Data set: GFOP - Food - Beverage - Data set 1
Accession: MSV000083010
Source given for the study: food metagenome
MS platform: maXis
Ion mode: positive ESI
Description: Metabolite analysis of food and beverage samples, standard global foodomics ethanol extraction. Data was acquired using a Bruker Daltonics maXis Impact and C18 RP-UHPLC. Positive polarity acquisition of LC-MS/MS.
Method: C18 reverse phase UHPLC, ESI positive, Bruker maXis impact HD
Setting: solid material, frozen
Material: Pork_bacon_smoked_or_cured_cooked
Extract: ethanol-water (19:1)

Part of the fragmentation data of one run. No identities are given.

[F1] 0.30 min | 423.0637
strong (>30%): 203.052 365.105
medium (5-30%): 185.041 366.109
weak (<5%): 204.057 367.106

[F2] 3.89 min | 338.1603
strong (>30%): 89.060 251.081

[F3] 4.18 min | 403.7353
strong (>30%): 89.059 133.083 177.109
medium (5-30%): 102.067 144.075 233.067 240.110 251.076 277.093 381.191

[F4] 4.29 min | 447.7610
strong (>30%): 89.060 133.084 144.078 177.110
medium (5-30%): 124.079 166.088 240.108 277.093 425.222 445.212

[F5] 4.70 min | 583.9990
strong (>30%): 89.059 133.084 177.108
medium (5-30%): 87.041 111.042 113.059 437.231 481.254 525.281 569.304

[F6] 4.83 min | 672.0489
strong (>30%): 89.059 133.082 177.109
medium (5-30%): 393.202 437.225 481.251 525.276 569.307 613.324 657.353

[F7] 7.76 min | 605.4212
strong (>30%): 184.072 605.417
medium (5-30%): 185.074
weak (<5%): 425.327

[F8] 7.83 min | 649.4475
strong (>30%): 184.072 649.451
weak (<5%): 264.264 265.273

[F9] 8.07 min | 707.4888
strong (>30%): 707.491
medium (5-30%): 184.073
weak (<5%): 86.100 133.083 185.078 309.277 310.277 544.479 562.477

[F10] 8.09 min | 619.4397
strong (>30%): 540.004 619.438
medium (5-30%): 184.073 393.969 413.973 455.986 475.993 477.988 541.006 558.015

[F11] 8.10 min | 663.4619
strong (>30%): 663.462
medium (5-30%): 184.073 309.276 622.028
weak (<5%): 133.083 621.986

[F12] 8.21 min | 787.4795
strong (>30%): 184.072 605.550
medium (5-30%): 185.076 309.276 606.553 787.473
weak (<5%): 341.307 603.524
